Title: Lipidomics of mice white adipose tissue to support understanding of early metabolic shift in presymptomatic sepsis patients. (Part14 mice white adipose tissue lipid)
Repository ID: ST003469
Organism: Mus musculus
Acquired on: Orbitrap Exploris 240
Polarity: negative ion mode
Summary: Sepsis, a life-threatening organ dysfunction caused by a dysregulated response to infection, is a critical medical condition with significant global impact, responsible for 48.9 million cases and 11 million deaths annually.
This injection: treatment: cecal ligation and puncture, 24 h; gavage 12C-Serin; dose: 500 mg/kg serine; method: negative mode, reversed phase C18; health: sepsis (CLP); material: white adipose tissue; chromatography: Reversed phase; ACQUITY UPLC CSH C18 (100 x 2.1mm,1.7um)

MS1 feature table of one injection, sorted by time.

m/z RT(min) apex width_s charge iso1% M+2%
887.353 3.28 2.0e5 3 1 58 -
678.061 3.28 1.7e5 3 - - -
730.040 3.28 1.4e5 3 - - -
668.033 3.28 1.4e5 3 - - -
462.116 3.28 1.2e5 7 - - -
341.049 3.28 1.0e5 3 - - -
627.268 3.29 1.3e5 3 - - -
744.047 3.30 1.8e5 3 1 59 -
754.077 3.30 1.2e5 4 1 76 -
297.047 3.31 4.3e5 6 1 17 -
745.117 3.31 2.7e5 4 1 60 56
595.100 3.31 1.9e5 5 1 49 38
224.027 3.31 1.8e5 5 - - -
225.025 3.31 1.4e5 9 - - -
655.068 3.31 1.3e5 4 1 59 -
645.131 3.31 9.9e4 4 - - -
512.130 3.32 1.2e5 3 - - -
422.229 3.32 1.0e5 5 - - -
493.242 3.34 4.4e5 14 1 32 -
515.340 3.34 2.3e5 3 - - -
293.177 3.34 1.5e5 5 - - -
204.974 3.34 1.0e5 26 - - -
426.103 3.34 9.7e4 6 - - -
407.189 3.34 8.9e4 5 - - -
478.134 3.35 7.2e5 3 1 26 56
221.025 3.35 6.8e5 5 1 9 -
731.065 3.35 5.9e5 5 1 67 55
225.897 3.35 5.5e5 5 - - -
229.920 3.35 5.2e5 6 - - -
377.272 3.35 4.8e5 3 1 23 -
488.327 3.35 4.3e5 3 - - -
231.917 3.35 3.6e5 6 - - -
512.166 3.35 3.2e5 5 1 29 32
488.163 3.35 3.0e5 3 1 22 27
528.117 3.35 2.7e5 3 1 22 75
491.359 3.35 2.6e5 5 1 39 -
239.903 3.35 2.4e5 5 - - -
255.822 3.35 2.3e5 13 - - -
421.279 3.35 2.3e5 3 1 26 -
375.274 3.35 2.0e5 3 - - -
241.946 3.35 1.9e5 4 - - -
494.184 3.35 1.4e5 5 - - -
502.217 3.35 1.2e5 4 - - -
723.595 3.35 1.1e5 3 - - -
226.966 3.35 1.1e5 6 - - -
265.850 3.35 9.7e4 5 - - -
512.244 3.35 9.2e4 3 - - -
774.432 3.35 9.1e4 3 - - -
456.131 3.35 9.0e4 16 1 36 55
215.868 3.36 7.1e5 11 - - -
239.949 3.36 6.9e5 5 - - -
256.955 3.36 6.9e5 6 - - -
641.107 3.36 6.1e5 3 1 54 44
217.866 3.36 5.2e5 5 - - -
229.874 3.36 4.6e5 5 - - -
502.137 3.36 3.7e5 11 1 34 58
519.221 3.36 2.7e5 3 1 21 -
498.192 3.36 2.7e5 3 1 23 -
472.099 3.36 2.7e5 4 - - -
562.150 3.36 2.4e5 5 1 24 39
821.115 3.36 2.4e5 5 1 79 65
257.819 3.36 2.3e5 11 - - -
469.239 3.36 2.3e5 3 1 24 -
307.264 3.36 2.2e5 3 - - -
560.153 3.36 2.1e5 5 1 34 -
436.192 3.36 2.1e5 4 - - -
227.894 3.36 2.0e5 5 - - -
570.183 3.36 1.9e5 3 - - -
231.871 3.36 1.7e5 5 - - -
223.840 3.36 1.6e5 6 - - -
803.105 3.36 1.6e5 4 1 73 57
572.180 3.36 1.4e5 4 - - -
764.403 3.36 1.2e5 3 - - -
346.018 3.36 1.1e5 25 - - -
220.845 3.36 1.0e5 5 - - -
766.401 3.36 1.0e5 3 - - -
523.060 3.36 1.0e5 3 - - -
433.871 3.36 9.1e4 10 - - -
271.921 3.37 1.1e5 28 - - -
743.101 3.37 1.0e5 3 1 62 -
217.850 3.37 9.8e4 5 - - -
785.092 3.38 3.5e5 3 1 57 38
416.074 3.38 2.0e5 13 - - -
418.071 3.38 1.7e5 28 1 21 29
707.076 3.38 1.5e5 3 1 72 91
734.098 3.38 1.3e5 2 1 46 -
430.090 3.41 3.6e5 5 1 19 87
434.084 3.41 1.2e5 3 - - -
670.028 3.42 1.1e5 6 1 56 64
299.002 3.43 1.9e5 30 - - -
621.111 3.45 2.0e5 4 1 45 -
640.035 3.45 1.5e5 4 1 54 70
630.175 3.45 1.5e5 4 - - -
640.204 3.45 1.3e5 4 - - -
494.106 3.45 1.2e5 28 - - -
583.327 3.45 9.1e4 3 - - -
596.197 3.46 5.6e5 4 1 34 59
590.162 3.46 4.1e5 4 1 29 -
515.340 3.46 3.6e5 4 1 30 -
755.074 3.46 2.4e5 4 - - -
587.301 3.46 1.8e5 3 - - -
632.172 3.46 1.5e5 4 - - -
609.175 3.46 1.3e5 3 - - -
630.007 3.46 1.0e5 4 1 54 93
744.045 3.47 6.2e5 4 1 57 -
593.122 3.47 4.4e5 5 1 43 30
651.104 3.47 3.1e5 5 1 40 18
734.018 3.47 2.7e5 4 1 61 -
263.889 3.47 1.3e5 27 - - -
743.141 3.47 9.5e4 3 - - -
201.071 3.47 9.1e4 5 - - -
203.087 3.48 3.4e5 4 - - -
1277.184 3.48 3.1e5 3 1 89 87
769.032 3.48 2.3e5 5 1 42 -
956.260 3.48 1.8e5 3 1 59 80
796.009 3.48 1.8e5 3 1 52 51
984.284 3.48 1.7e5 3 - - -
670.116 3.48 1.7e5 5 - - -
595.099 3.48 1.5e5 4 1 54 -
770.107 3.48 1.4e5 5 - - -
683.135 3.48 1.4e5 4 1 59 52
824.042 3.48 1.4e5 3 1 77 50
771.110 3.48 1.4e5 4 1 52 -
639.127 3.48 1.4e5 5 - - -
701.027 3.48 1.3e5 3 - - -
589.070 3.48 1.3e5 5 - - -
203.074 3.48 1.2e5 4 - - -
420.841 3.48 1.2e5 7 - - -
762.077 3.48 1.2e5 3 - - -
759.005 3.48 1.1e5 3 - - -
702.025 3.48 1.0e5 3 - - -
970.277 3.50 1.5e5 5 1 69 -
313.968 3.50 1.0e5 19 - - -
641.105 3.50 9.7e4 5 - - -
622.213 3.51 3.8e5 4 1 34 64
616.179 3.51 2.9e5 4 1 40 -
541.355 3.51 2.1e5 4 - - -
980.305 3.51 1.2e5 3 - - -
666.220 3.51 1.2e5 2 - - -
609.343 3.51 1.1e5 3 - - -
613.317 3.51 9.7e4 3 - - -
656.191 3.51 9.1e4 3 - - -
440.119 3.52 2.0e5 3 - - -
398.176 3.52 1.6e5 4 - - -
717.105 3.53 3.8e5 3 1 71 52
434.084 3.53 2.4e5 4 1 20 -
442.115 3.53 1.2e5 3 - - -
369.173 3.53 1.0e5 3 - - -
490.100 3.53 9.5e4 3 - - -
785.092 3.54 4.8e5 4 1 73 49
707.076 3.54 4.6e5 4 1 60 78
770.016 3.54 3.9e5 3 1 58 52
741.062 3.54 2.3e5 3 1 68 40
734.096 3.54 1.3e5 3 1 64 57
759.987 3.56 3.2e5 3 1 65 94
492.109 3.58 1.4e5 29 - - -
700.002 3.59 3.3e5 3 1 51 61
681.078 3.59 3.2e5 3 1 53 40
689.974 3.59 2.1e5 3 1 52 109
710.032 3.59 1.0e5 5 1 53 38
444.106 3.61 1.0e5 28 1 25 83
456.106 3.63 5.6e5 5 1 24 96
460.100 3.63 1.7e5 5 - - -
466.135 3.63 1.3e5 5 1 22 65
640.036 3.64 1.8e5 4 1 45 64
622.112 3.64 9.0e4 4 - - -
205.840 3.67 4.4e5 26 - - -
261.892 3.69 1.7e5 27 - - -
207.837 3.70 4.7e5 28 - - -
209.834 3.70 1.7e5 25 - - -
303.939 3.70 1.3e5 11 - - -
242.898 3.70 8.9e4 30 - - -
341.049 3.71 2.0e5 20 - - -
621.111 3.71 1.9e5 4 - - -
630.007 3.71 1.4e5 3 1 59 106
232.764 3.72 9.0e4 23 - - -
844.014 3.74 7.2e5 7 - - -
849.008 3.74 4.4e5 7 - - -
815.154 3.74 1.7e5 5 1 65 -
857.056 3.74 1.5e5 9 - - -
843.067 3.74 1.5e5 6 1 79 -
851.006 3.74 1.1e5 8 - - -
910.094 3.74 1.0e5 6 - - -
746.167 3.76 6.5e5 5 1 61 50
868.050 3.76 5.8e5 6 1 65 98
816.070 3.76 4.4e5 6 - - -
797.165 3.76 2.5e5 5 - - -
203.074 3.76 2.2e5 5 - - -
763.156 3.76 2.0e5 5 - - -
826.101 3.76 1.9e5 6 1 79 -
869.127 3.76 1.5e5 6 1 79 -
842.070 3.76 1.5e5 7 - - -
863.074 3.76 1.4e5 6 1 82 -
912.094 3.76 1.3e5 6 - - -
816.028 3.76 1.2e5 6 - - -
1437.316 3.77 6.6e5 5 1 130 -
224.027 3.77 5.5e5 4 - - -
833.041 3.77 4.2e5 7 - - -
225.025 3.77 3.3e5 4 - - -
298.047 3.77 2.9e5 3 - - -
